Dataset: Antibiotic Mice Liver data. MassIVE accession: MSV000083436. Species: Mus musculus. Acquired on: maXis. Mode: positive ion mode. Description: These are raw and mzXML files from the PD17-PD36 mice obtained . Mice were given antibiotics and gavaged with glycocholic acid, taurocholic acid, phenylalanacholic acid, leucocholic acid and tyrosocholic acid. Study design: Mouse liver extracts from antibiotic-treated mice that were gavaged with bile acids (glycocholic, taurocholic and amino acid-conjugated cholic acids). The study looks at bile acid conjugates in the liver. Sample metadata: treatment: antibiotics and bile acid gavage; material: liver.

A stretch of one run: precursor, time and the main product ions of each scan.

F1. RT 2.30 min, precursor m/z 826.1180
188.070 ... 58%
189.067 ... 3%
205.097 ... 19%
206.096 ... 6%
622.030 ... 100%
623.038 ... 12%
624.029 ... 2%

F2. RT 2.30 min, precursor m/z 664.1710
177.032 ... 18%
184.093 ... 8%
259.117 ... 5%
261.131 ... 7%
262.129 ... 6%
293.102 ... 28%
306.079 ... 6%
325.099 ... 8%
437.152 ... 62%
438.156 ... 14%
439.152 ... 16%
491.158 ... 9%
535.133 ... 10%
548.182 ... 7%
566.132 ... 9%
566.198 ... 42%
567.204 ... 16%
568.186 ... 6%
589.140 ... 6%
622.030 ... 100%
623.024 ... 8%
664.167 ... 19%

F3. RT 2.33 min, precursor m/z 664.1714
159.060 ... 14%
177.032 ... 26%
184.094 ... 7%
231.043 ... 8%
254.061 ... 11%
259.113 ... 13%
288.062 ... 10%
293.096 ... 49%
294.105 ... 6%
437.151 ... 100%
438.156 ... 21%
439.149 ... 14%
491.161 ... 6%
503.164 ... 7%
535.125 ... 11%
548.195 ... 7%
566.192 ... 85%
567.201 ... 21%
568.205 ... 12%
622.025 ... 36%
623.034 ... 6%
664.166 ... 15%

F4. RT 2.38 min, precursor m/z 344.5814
97.027 ... 6%
98.983 ... 5%
124.075 ... 4%
132.048 ... 11%
136.062 ... 100%
137.063 ... 8%
141.066 ... 3%
142.084 ... 11%
149.079 ... 3%
159.015 ... 3%
159.058 ... 6%
160.050 ... 3%
175.066 ... 3%
178.066 ... 4%
184.092 ... 4%
231.095 ... 3%
232.079 ... 9%
243.049 ... 4%
243.117 ... 3%
261.125 ... 9%
262.122 ... 3%
330.057 ... 3%

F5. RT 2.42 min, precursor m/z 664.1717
177.032 ... 22%
184.096 ... 7%
231.043 ... 13%
254.063 ... 7%
259.111 ... 13%
261.125 ... 7%
293.097 ... 39%
325.101 ... 8%
335.083 ... 6%
357.085 ... 7%
359.105 ... 7%
437.151 ... 100%
438.155 ... 19%
439.151 ... 11%
491.162 ... 8%
535.125 ... 9%
548.186 ... 10%
566.195 ... 86%
567.200 ... 19%
568.186 ... 7%
622.030 ... 19%
664.173 ... 13%

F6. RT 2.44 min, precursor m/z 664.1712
159.057 ... 6%
177.033 ... 20%
184.096 ... 8%
231.042 ... 12%
254.061 ... 6%
259.110 ... 11%
261.124 ... 11%
293.098 ... 39%
335.084 ... 7%
419.140 ... 6%
437.152 ... 100%
438.152 ... 17%
439.149 ... 10%
491.165 ... 6%
503.161 ... 6%
535.129 ... 9%
548.185 ... 7%
566.193 ... 82%
567.196 ... 20%
568.194 ... 9%
622.033 ... 12%
664.171 ... 18%

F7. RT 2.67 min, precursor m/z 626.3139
238.114 ... 8%
274.140 ... 10%
275.144 ... 8%
289.952 ... 6%
298.118 ... 6%
325.186 ... 5%
352.952 ... 6%
353.176 ... 7%
385.171 ... 9%
393.971 ... 6%
417.013 ... 5%
477.004 ... 6%
477.985 ... 8%
539.868 ... 6%
540.992 ... 10%
542.007 ... 11%
559.007 ... 8%
622.028 ... 13%
622.895 ... 6%
623.037 ... 100%
623.917 ... 5%
624.033 ... 36%

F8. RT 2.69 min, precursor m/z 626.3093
85.030 ... 5%
136.079 ... 8%
155.081 ... 10%
166.980 ... 5%
220.090 ... 5%
246.138 ... 5%
274.139 ... 12%
275.159 ... 5%
278.118 ... 5%
295.142 ... 6%
331.955 ... 6%
333.959 ... 6%
353.189 ... 5%
409.235 ... 5%
477.990 ... 10%
481.170 ... 5%
541.018 ... 8%
557.997 ... 5%
622.031 ... 12%
622.954 ... 9%
623.031 ... 100%
624.021 ... 38%

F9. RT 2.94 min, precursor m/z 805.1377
136.062 ... 10%
301.145 ... 8%
348.068 ... 100%
349.069 ... 8%
375.199 ... 6%
414.097 ... 6%
439.101 ... 14%
440.071 ... 6%
461.076 ... 23%
559.064 ... 7%
786.160 ... 21%

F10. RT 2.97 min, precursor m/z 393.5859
136.061 ... 100%
137.061 ... 5%
172.085 ... 2%
178.072 ... 4%
214.074 ... 4%
216.074 ... 3%
232.080 ... 4%
243.086 ... 12%
323.114 ... 3%
334.093 ... 2%
341.122 ... 12%
348.071 ... 3%
359.130 ... 7%

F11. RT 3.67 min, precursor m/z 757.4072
129.103 ... 3%
185.092 ... 19%
185.166 ... 6%
213.162 ... 3%
215.139 ... 3%
243.133 ... 13%
244.093 ... 9%
244.137 ... 3%
256.166 ... 27%
257.167 ... 3%
262.103 ... 8%
270.174 ... 3%
284.160 ... 100%
285.163 ... 18%
342.199 ... 7%
375.186 ... 10%
383.229 ... 66%
384.234 ... 14%
474.260 ... 5%
496.310 ... 17%
497.308 ... 4%
625.363 ... 4%

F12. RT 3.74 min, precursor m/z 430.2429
84.079 ... 9%
87.045 ... 12%
99.043 ... 17%
100.046 ... 5%
102.052 ... 6%
102.090 ... 20%
115.020 ... 8%
115.039 ... 26%
120.086 ... 5%
123.121 ... 13%
130.085 ... 6%
159.040 ... 7%
159.066 ... 70%
191.121 ... 6%
199.072 ... 6%
206.123 ... 6%
208.133 ... 6%
216.123 ... 100%
217.136 ... 9%
242.137 ... 8%
252.832 ... 5%
428.180 ... 5%

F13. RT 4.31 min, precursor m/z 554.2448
108.008 ... 5%
126.024 ... 8%
135.122 ... 5%
231.183 ... 6%
243.164 ... 7%
301.142 ... 4%
309.255 ... 5%
337.252 ... 6%
340.165 ... 6%
355.259 ... 6%
462.267 ... 5%
496.709 ... 6%
518.150 ... 5%
518.237 ... 11%
519.199 ... 6%
519.234 ... 6%
534.199 ... 6%
536.232 ... 44%
537.171 ... 5%
537.248 ... 22%
538.238 ... 10%
554.245 ... 100%

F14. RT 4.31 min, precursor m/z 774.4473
126.022 ... 4%
337.251 ... 3%
355.263 ... 3%
462.267 ... 20%
463.269 ... 6%
464.273 ... 2%
480.277 ... 100%
481.282 ... 29%
482.279 ... 10%
498.289 ... 24%
499.294 ... 7%
500.295 ... 2%
516.300 ... 8%
517.304 ... 2%

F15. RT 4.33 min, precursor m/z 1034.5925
126.022 ... 3%
337.251 ... 2%
355.262 ... 2%
462.266 ... 21%
463.269 ... 8%
464.272 ... 2%
480.277 ... 100%
481.280 ... 31%
482.279 ... 10%
498.287 ... 25%
499.289 ... 9%
500.291 ... 2%
516.297 ... 7%
1031.590 ... 5%
1032.592 ... 4%

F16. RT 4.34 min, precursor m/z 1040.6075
204.082 ... 6%
448.320 ... 6%
462.257 ... 18%
463.278 ... 7%
480.281 ... 100%
481.279 ... 39%
482.281 ... 10%
498.291 ... 52%
499.291 ... 11%
515.306 ... 6%
516.300 ... 52%
517.220 ... 6%
517.300 ... 9%
533.324 ... 19%
538.285 ... 19%
539.283 ... 9%
1031.436 ... 6%
1031.499 ... 6%
1031.589 ... 94%
1032.591 ... 73%
1033.591 ... 35%
1034.587 ... 11%

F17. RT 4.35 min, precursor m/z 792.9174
126.024 ... 4%
128.019 ... 4%
185.129 ... 4%
208.030 ... 5%
330.072 ... 4%
337.257 ... 6%
462.190 ... 4%
462.267 ... 29%
463.273 ... 14%
480.279 ... 100%
481.281 ... 25%
482.272 ... 13%
498.291 ... 13%
499.289 ... 15%
500.291 ... 6%
516.213 ... 4%
516.294 ... 17%
517.294 ... 6%
518.312 ... 8%
533.334 ... 7%
538.278 ... 18%

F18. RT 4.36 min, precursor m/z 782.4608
126.015 ... 5%
130.050 ... 5%
188.106 ... 4%
192.106 ... 5%
268.097 ... 4%
462.266 ... 20%
463.275 ... 8%
464.204 ... 4%
478.266 ... 9%
480.279 ... 100%
481.278 ... 38%
482.283 ... 10%
486.229 ... 4%
498.290 ... 30%
499.291 ... 13%
500.274 ... 4%
516.294 ... 34%
517.190 ... 5%
533.326 ... 9%
534.332 ... 4%
538.272 ... 13%
539.284 ... 7%

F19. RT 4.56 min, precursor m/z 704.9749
86.097 ... 43%
101.070 ... 30%
102.053 ... 35%
104.049 ... 18%
120.083 ... 20%
129.101 ... 77%
136.075 ... 36%
149.074 ... 31%
186.122 ... 22%
187.144 ... 38%
201.121 ... 32%
209.090 ... 18%
215.139 ... 37%
242.153 ... 20%
243.079 ... 31%
243.134 ... 26%
260.106 ... 100%
261.112 ... 17%
300.119 ... 19%
304.113 ... 18%
373.192 ... 42%
644.011 ... 45%

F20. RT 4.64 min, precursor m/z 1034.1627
337.258 ... 2%
462.267 ... 33%
463.270 ... 13%
480.277 ... 46%
481.279 ... 17%
482.284 ... 6%
498.287 ... 90%
499.289 ... 27%
500.290 ... 11%
516.299 ... 85%
517.302 ... 29%
518.301 ... 9%
519.288 ... 5%
533.325 ... 7%
538.277 ... 3%
1013.584 ... 5%
1014.599 ... 4%
1015.602 ... 5%
1016.593 ... 5%
1017.578 ... 3%
1031.592 ... 100%
1032.594 ... 73%

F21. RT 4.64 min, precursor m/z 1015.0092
120.076 ... 3%
269.227 ... 3%
325.127 ... 2%
337.262 ... 4%
462.270 ... 42%
463.270 ... 8%
464.275 ... 5%
480.275 ... 37%
481.283 ... 19%
482.293 ... 7%
483.298 ... 5%
498.287 ... 100%
499.291 ... 8%
500.290 ... 15%
516.222 ... 5%
516.299 ... 87%
517.309 ... 26%
518.296 ... 5%
554.240 ... 2%
599.256 ... 2%
665.389 ... 2%
999.582 ... 3%

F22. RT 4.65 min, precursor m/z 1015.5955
173.094 ... 3%
215.146 ... 3%
270.100 ... 3%
293.235 ... 3%
308.195 ... 3%
319.235 ... 5%
337.252 ... 15%
338.255 ... 8%
432.122 ... 3%
462.166 ... 5%
462.264 ... 100%
463.274 ... 29%
464.278 ... 10%
465.302 ... 3%
480.277 ... 84%
481.281 ... 15%
482.278 ... 9%
498.289 ... 61%
499.291 ... 19%
500.286 ... 8%
516.296 ... 46%
517.310 ... 10%

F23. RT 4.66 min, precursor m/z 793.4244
337.251 ... 34%
420.216 ... 6%
434.211 ... 7%
462.187 ... 9%
462.264 ... 100%
463.277 ... 34%
464.267 ... 9%
465.278 ... 10%
480.279 ... 65%
481.284 ... 27%
482.298 ... 8%
498.289 ... 54%
499.285 ... 15%
500.288 ... 16%
516.195 ... 7%
516.298 ... 52%
517.306 ... 12%
519.326 ... 6%
533.332 ... 6%
538.283 ... 31%
539.273 ... 7%
613.810 ... 6%

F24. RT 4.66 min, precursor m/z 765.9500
217.132 ... 4%
243.171 ... 4%
308.083 ... 4%
320.232 ... 4%
337.251 ... 10%
338.247 ... 6%
441.029 ... 4%
462.267 ... 100%
463.264 ... 35%
464.269 ... 14%
465.324 ... 5%
478.262 ... 4%
480.274 ... 51%
481.276 ... 37%
482.280 ... 9%
498.286 ... 41%
499.291 ... 21%
500.294 ... 9%
516.296 ... 42%
517.304 ... 10%
554.244 ... 4%

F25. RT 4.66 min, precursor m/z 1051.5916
208.059 ... 4%
462.272 ... 27%
463.269 ... 10%
464.284 ... 4%
480.277 ... 39%
481.277 ... 5%
482.268 ... 6%
498.290 ... 49%
499.291 ... 19%
516.301 ... 76%
517.298 ... 22%
518.297 ... 5%
533.325 ... 65%
534.325 ... 18%
535.330 ... 6%
538.285 ... 16%
1031.477 ... 8%
1031.590 ... 100%
1032.597 ... 56%
1033.599 ... 26%
1034.595 ... 11%
1035.605 ... 9%

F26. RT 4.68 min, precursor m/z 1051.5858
445.109 ... 7%
462.267 ... 36%
464.270 ... 8%
480.275 ... 38%
481.295 ... 10%
498.286 ... 38%
499.291 ... 21%
516.251 ... 9%
516.302 ... 62%
517.301 ... 20%
518.300 ... 9%
533.326 ... 44%
533.376 ... 7%
534.293 ... 8%
534.331 ... 15%
538.287 ... 14%
1031.507 ... 10%
1031.602 ... 100%
1032.601 ... 56%
1033.593 ... 27%
1034.577 ... 8%
1035.593 ... 8%

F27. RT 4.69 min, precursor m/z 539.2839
125.092 ... 6%
128.021 ... 6%
148.004 ... 100%
150.001 ... 9%
166.016 ... 6%
177.172 ... 5%
319.250 ... 6%
337.252 ... 10%
338.257 ... 11%
359.228 ... 5%
359.254 ... 6%
361.243 ... 7%
377.231 ... 6%
395.253 ... 21%
413.267 ... 26%
414.273 ... 11%
462.283 ... 6%
464.257 ... 7%
484.249 ... 41%
485.242 ... 17%
502.257 ... 9%
503.256 ... 6%

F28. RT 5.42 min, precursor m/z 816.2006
86.095 ... 23%
102.053 ... 16%
104.057 ... 16%
120.081 ... 47%
129.100 ... 21%
136.075 ... 100%
147.077 ... 19%
159.090 ... 65%
169.096 ... 10%
184.071 ... 16%
201.121 ... 15%
213.086 ... 12%
219.144 ... 13%
223.104 ... 12%
229.116 ... 16%
235.107 ... 15%
251.098 ... 16%
258.090 ... 15%
259.095 ... 11%
324.120 ... 11%
330.146 ... 16%
789.322 ... 14%

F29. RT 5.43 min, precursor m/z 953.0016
86.095 ... 24%
102.053 ... 16%
104.055 ... 18%
120.079 ... 49%
130.064 ... 14%
136.074 ... 100%
137.077 ... 17%
159.090 ... 41%
173.129 ... 23%
223.110 ... 16%
235.106 ... 12%
310.135 ... 12%
311.146 ... 11%
316.134 ... 10%
330.147 ... 11%
334.130 ... 10%
655.702 ... 11%
657.285 ... 11%
764.710 ... 16%
787.053 ... 10%
841.829 ... 11%
870.100 ... 12%

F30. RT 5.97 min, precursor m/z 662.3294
106.065 ... 11%
117.073 ... 6%
119.086 ... 8%
122.059 ... 25%
131.087 ... 7%
134.057 ... 11%
140.070 ... 20%
152.072 ... 40%
170.080 ... 13%
188.090 ... 100%
189.093 ... 8%
201.163 ... 11%
206.103 ... 18%
220.034 ... 12%
267.214 ... 6%
276.064 ... 7%
294.070 ... 17%
359.255 ... 81%
360.262 ... 15%
560.272 ... 20%
578.291 ... 17%
579.289 ... 10%

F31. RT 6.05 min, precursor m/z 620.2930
98.984 ... 6%
125.990 ... 5%
269.937 ... 4%
309.955 ... 4%
331.955 ... 13%
351.960 ... 12%
353.961 ... 9%
359.260 ... 10%
373.962 ... 6%
393.970 ... 19%
395.976 ... 5%
413.974 ... 9%
415.972 ... 11%
455.986 ... 16%
457.983 ... 7%
475.992 ... 20%
477.990 ... 43%
478.986 ... 5%
494.005 ... 5%
540.006 ... 100%
541.014 ... 8%
558.018 ... 27%

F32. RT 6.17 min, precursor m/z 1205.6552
104.108 ... 9%
184.069 ... 13%
242.144 ... 3%
258.115 ... 3%
311.262 ... 4%
337.271 ... 4%
494.316 ... 3%
518.258 ... 3%
518.318 ... 19%
519.333 ... 4%
542.326 ... 100%
543.328 ... 40%
544.336 ... 6%
564.305 ... 7%
565.303 ... 8%
566.318 ... 4%
710.352 ... 3%
1202.041 ... 4%

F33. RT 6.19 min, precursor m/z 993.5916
86.099 ... 13%
104.105 ... 15%
110.070 ... 6%
120.080 ... 9%
129.086 ... 5%
136.070 ... 7%
152.069 ... 7%
159.094 ... 7%
170.088 ... 5%
184.074 ... 18%
203.101 ... 5%
221.126 ... 5%
226.112 ... 5%
240.131 ... 5%
279.164 ... 5%
319.153 ... 6%
518.322 ... 13%
529.264 ... 5%
540.315 ... 14%
542.323 ... 100%
543.321 ... 28%
544.330 ... 5%

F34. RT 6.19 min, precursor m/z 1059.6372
87.102 ... 5%
104.105 ... 21%
142.070 ... 5%
184.047 ... 5%
184.073 ... 24%
481.232 ... 5%
518.265 ... 8%
518.325 ... 100%
519.327 ... 27%
520.322 ... 10%
524.314 ... 7%
540.305 ... 15%
541.305 ... 8%
542.249 ... 5%
542.324 ... 78%
543.322 ... 23%
544.312 ... 6%
544.343 ... 8%
564.307 ... 6%
1057.582 ... 5%
1057.635 ... 6%
1059.627 ... 18%

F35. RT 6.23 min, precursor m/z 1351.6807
152.069 ... 4%
385.271 ... 5%
494.321 ... 34%
495.323 ... 9%
580.301 ... 6%
605.298 ... 7%
628.319 ... 10%
629.337 ... 5%
646.341 ... 10%
652.327 ... 7%
664.345 ... 100%
665.351 ... 26%
666.343 ... 8%
670.334 ... 13%
686.333 ... 9%
687.321 ... 8%
688.257 ... 8%
688.340 ... 96%
689.347 ... 39%
690.344 ... 5%
732.322 ... 8%
1351.688 ... 6%

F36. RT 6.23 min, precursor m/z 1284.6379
152.069 ... 3%
188.092 ... 3%
304.079 ... 2%
361.271 ... 8%
494.328 ... 16%
495.334 ... 4%
502.295 ... 2%
580.177 ... 2%
580.303 ... 8%
581.293 ... 4%
582.335 ... 3%
628.323 ... 7%
629.319 ... 3%
646.344 ... 7%
647.343 ... 7%
648.369 ... 3%
664.343 ... 100%
665.352 ... 33%
666.351 ... 8%
686.327 ... 2%
688.344 ... 4%
1012.981 ... 3%

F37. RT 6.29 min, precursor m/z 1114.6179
104.108 ... 9%
184.075 ... 21%
300.155 ... 4%
324.185 ... 3%
361.272 ... 25%
362.279 ... 6%
385.272 ... 32%
387.274 ... 4%
412.204 ... 4%
476.196 ... 4%
494.322 ... 100%
495.332 ... 28%
496.339 ... 3%
544.339 ... 6%
546.282 ... 16%
547.283 ... 6%
568.266 ... 6%
569.263 ... 4%
570.277 ... 15%
571.290 ... 4%
634.324 ... 4%
664.348 ... 4%

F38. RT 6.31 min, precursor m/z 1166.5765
184.069 ... 5%
205.201 ... 3%
260.056 ... 5%
359.268 ... 3%
361.273 ... 100%
362.276 ... 22%
363.275 ... 5%
385.271 ... 5%
494.335 ... 5%
495.316 ... 4%
502.290 ... 9%
526.309 ... 6%
544.331 ... 4%
545.367 ... 4%
546.282 ... 39%
547.292 ... 11%
548.277 ... 17%
568.273 ... 3%
646.375 ... 3%
664.354 ... 10%
665.280 ... 7%
666.366 ... 3%

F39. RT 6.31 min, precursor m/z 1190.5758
184.081 ... 4%
186.088 ... 4%
206.106 ... 4%
311.250 ... 4%
313.270 ... 4%
361.273 ... 24%
362.275 ... 4%
385.215 ... 5%
385.272 ... 100%
386.281 ... 20%
483.256 ... 8%
526.287 ... 8%
546.289 ... 6%
570.282 ... 25%
571.283 ... 15%
572.285 ... 5%
644.288 ... 4%
664.352 ... 8%
665.241 ... 4%
665.343 ... 6%
666.341 ... 4%
688.354 ... 7%

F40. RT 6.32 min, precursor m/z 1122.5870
361.273 ... 100%
362.273 ... 20%
363.275 ... 3%
385.278 ... 3%
484.279 ... 2%
502.216 ... 3%
502.293 ... 58%
503.297 ... 14%
504.298 ... 3%

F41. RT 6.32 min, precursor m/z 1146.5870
337.280 ... 2%
361.273 ... 12%
385.274 ... 100%
386.275 ... 23%
502.288 ... 2%
523.281 ... 3%
524.273 ... 19%
525.279 ... 3%
526.224 ... 3%
526.294 ... 89%
527.242 ... 2%
527.299 ... 25%
528.300 ... 7%
643.287 ... 8%
644.295 ... 2%

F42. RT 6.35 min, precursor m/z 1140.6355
184.073 ... 49%
185.076 ... 3%
520.340 ... 100%
521.346 ... 26%
522.346 ... 4%

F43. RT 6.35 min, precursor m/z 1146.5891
125.001 ... 4%
173.018 ... 7%
184.072 ... 100%
185.077 ... 18%
186.086 ... 4%
337.270 ... 5%
385.274 ... 15%
386.287 ... 6%
520.339 ... 99%
521.213 ... 5%
521.278 ... 4%
521.341 ... 67%
522.293 ... 10%
522.345 ... 16%
523.296 ... 5%
523.348 ... 10%
524.286 ... 4%
526.291 ... 12%
546.287 ... 7%
570.287 ... 5%
572.297 ... 4%
622.327 ... 4%

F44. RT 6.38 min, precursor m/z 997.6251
129.102 ... 2%
136.074 ... 3%
159.086 ... 4%
171.107 ... 3%
184.072 ... 97%
252.117 ... 2%
478.297 ... 3%
482.330 ... 5%
502.297 ... 4%
520.339 ... 100%
521.340 ... 28%
522.347 ... 4%
568.338 ... 5%
831.409 ... 2%

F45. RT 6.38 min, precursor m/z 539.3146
104.107 ... 7%
146.982 ... 13%
184.073 ... 100%
240.102 ... 2%
258.107 ... 5%
337.268 ... 8%
359.257 ... 2%
479.194 ... 4%
483.243 ... 13%
495.154 ... 3%
497.187 ... 3%
503.185 ... 2%
526.324 ... 2%

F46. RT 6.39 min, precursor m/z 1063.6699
184.073 ... 100%
185.076 ... 4%
484.282 ... 2%
520.341 ... 43%
521.340 ... 9%
522.350 ... 3%
526.305 ... 2%
542.328 ... 3%
544.339 ... 29%
545.346 ... 8%
546.335 ... 3%
568.344 ... 7%
1063.678 ... 13%

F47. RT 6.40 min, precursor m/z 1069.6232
184.073 ... 100%
185.075 ... 7%
216.068 ... 2%
361.272 ... 7%
385.276 ... 4%
386.278 ... 3%
484.279 ... 3%
502.293 ... 27%
503.295 ... 7%
508.283 ... 3%
520.338 ... 4%
521.341 ... 2%
526.295 ... 26%
527.294 ... 5%
544.338 ... 66%
545.278 ... 2%
545.341 ... 21%
546.345 ... 3%
566.320 ... 4%
568.339 ... 88%
569.344 ... 25%
570.346 ... 4%

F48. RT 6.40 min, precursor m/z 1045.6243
184.072 ... 79%
185.077 ... 6%
361.274 ... 12%
478.289 ... 2%
484.284 ... 6%
485.288 ... 3%
502.292 ... 40%
503.294 ... 11%
520.337 ... 27%
521.341 ... 7%
524.274 ... 3%
526.301 ... 4%
544.339 ... 100%
545.343 ... 31%
546.254 ... 2%
546.347 ... 5%
548.272 ... 2%
568.334 ... 6%
569.344 ... 3%

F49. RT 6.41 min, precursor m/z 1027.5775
120.078 ... 6%
173.134 ... 7%
184.068 ... 19%
185.071 ... 6%
198.049 ... 5%
227.116 ... 5%
269.230 ... 6%
330.286 ... 6%
361.276 ... 25%
362.269 ... 7%
385.274 ... 25%
463.221 ... 6%
484.285 ... 18%
502.226 ... 6%
502.291 ... 97%
503.300 ... 17%
508.281 ... 12%
520.343 ... 6%
521.345 ... 7%
524.266 ... 19%
526.293 ... 100%
527.292 ... 32%

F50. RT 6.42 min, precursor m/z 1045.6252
93.068 ... 6%
104.110 ... 17%
136.074 ... 6%
159.085 ... 7%
184.072 ... 64%
245.172 ... 6%
361.272 ... 19%
441.246 ... 7%
478.291 ... 6%
484.268 ... 11%
502.294 ... 49%
503.297 ... 6%
509.294 ... 6%
520.338 ... 100%
521.344 ... 23%
522.342 ... 10%
526.295 ... 6%
542.321 ... 14%
543.330 ... 10%
544.339 ... 60%
545.343 ... 10%
569.342 ... 6%

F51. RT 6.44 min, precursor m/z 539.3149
86.094 ... 2%
104.107 ... 100%
105.110 ... 6%
146.980 ... 4%
184.073 ... 27%
240.096 ... 3%
255.001 ... 2%
337.204 ... 4%
337.274 ... 9%
473.198 ... 4%
475.202 ... 3%
483.153 ... 2%
483.249 ... 83%
484.253 ... 4%
502.274 ... 5%
502.334 ... 10%
503.333 ... 5%
509.784 ... 3%

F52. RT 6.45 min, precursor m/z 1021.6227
104.107 ... 19%
105.108 ... 3%
136.074 ... 5%
160.095 ... 4%
184.071 ... 15%
215.091 ... 3%
276.182 ... 3%
443.210 ... 3%
520.244 ... 5%
520.336 ... 100%
521.336 ... 21%
522.371 ... 6%
544.343 ... 11%
569.334 ... 7%

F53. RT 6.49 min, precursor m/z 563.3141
94.073 ... 4%
104.107 ... 100%
146.985 ... 5%
184.073 ... 63%
229.143 ... 6%
258.107 ... 5%
308.901 ... 5%
335.011 ... 8%
337.273 ... 5%
399.227 ... 4%
449.211 ... 4%
479.182 ... 5%
502.312 ... 6%
502.339 ... 7%
504.162 ... 4%
507.247 ... 95%
508.247 ... 15%
520.346 ... 12%
521.185 ... 5%
523.215 ... 4%
544.347 ... 6%
550.337 ... 4%

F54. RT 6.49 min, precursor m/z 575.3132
98.985 ... 4%
104.104 ... 4%
155.008 ... 12%
173.020 ... 3%
184.074 ... 3%
239.235 ... 5%
261.040 ... 3%
313.272 ... 100%
314.275 ... 24%
315.280 ... 5%
317.060 ... 5%
335.079 ... 4%
336.078 ... 2%
387.287 ... 5%
393.229 ... 4%
537.289 ... 2%

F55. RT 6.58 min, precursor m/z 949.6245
184.073 ... 92%
185.077 ... 7%
454.293 ... 3%
478.326 ... 2%
496.339 ... 100%
497.344 ... 31%
498.347 ... 4%

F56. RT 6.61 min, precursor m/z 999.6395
104.115 ... 8%
120.082 ... 5%
129.102 ... 9%
184.072 ... 100%
185.076 ... 12%
198.083 ... 5%
245.116 ... 6%
266.060 ... 5%
330.150 ... 4%
454.298 ... 10%
455.303 ... 8%
496.336 ... 16%
497.344 ... 4%
518.320 ... 10%
520.349 ... 7%
543.511 ... 5%
544.343 ... 8%
546.358 ... 68%
547.359 ... 33%
568.327 ... 5%
570.342 ... 7%
592.330 ... 5%

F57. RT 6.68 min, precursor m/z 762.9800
104.106 ... 100%
105.110 ... 14%
184.074 ... 53%
185.078 ... 8%
223.062 ... 5%
496.244 ... 5%
496.345 ... 12%
498.345 ... 5%
518.310 ... 6%
518.344 ... 9%
519.320 ... 6%
762.983 ... 8%

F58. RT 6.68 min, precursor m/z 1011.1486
104.108 ... 44%
184.071 ... 9%
496.338 ... 37%
497.339 ... 5%
498.354 ... 8%
510.352 ... 4%
511.374 ... 3%
518.319 ... 100%
519.331 ... 13%
520.335 ... 10%
546.360 ... 8%
547.355 ... 4%
762.978 ... 3%
991.659 ... 5%
993.659 ... 3%
1011.145 ... 17%

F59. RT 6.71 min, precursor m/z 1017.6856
104.106 ... 10%
184.034 ... 3%
184.072 ... 66%
459.243 ... 4%
478.329 ... 3%
496.254 ... 2%
496.337 ... 100%
497.229 ... 2%
497.341 ... 22%
498.340 ... 3%
504.343 ... 3%
518.320 ... 22%
519.323 ... 6%
520.336 ... 9%
521.334 ... 3%
522.353 ... 61%
523.355 ... 20%
524.364 ... 4%
1013.666 ... 3%
1014.641 ... 3%
1015.669 ... 4%
1017.689 ... 29%

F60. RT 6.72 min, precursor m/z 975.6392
104.107 ... 7%
184.073 ... 11%
478.330 ... 3%
496.339 ... 100%
497.343 ... 24%
498.348 ... 5%

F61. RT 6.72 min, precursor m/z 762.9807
86.093 ... 8%
104.107 ... 21%
105.107 ... 3%
184.040 ... 5%
184.073 ... 100%
185.062 ... 7%
186.081 ... 3%
191.106 ... 4%
258.103 ... 3%
496.340 ... 22%
515.826 ... 4%
518.324 ... 5%
519.331 ... 4%
759.621 ... 4%
760.621 ... 5%
762.981 ... 7%

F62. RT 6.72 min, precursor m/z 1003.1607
104.105 ... 4%
184.074 ... 19%
480.313 ... 12%
481.309 ... 4%
496.340 ... 20%
497.345 ... 8%
498.348 ... 3%
518.325 ... 6%
519.330 ... 6%
520.336 ... 5%
522.354 ... 100%
523.355 ... 38%
524.358 ... 5%
525.351 ... 2%

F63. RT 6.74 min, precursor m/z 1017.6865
104.106 ... 8%
184.072 ... 81%
185.075 ... 5%
478.327 ... 3%
496.339 ... 100%
497.341 ... 29%
498.348 ... 2%
510.363 ... 2%
518.322 ... 3%
519.333 ... 2%
522.354 ... 82%
523.360 ... 22%
524.361 ... 3%
544.333 ... 2%
679.409 ... 2%
1017.686 ... 34%
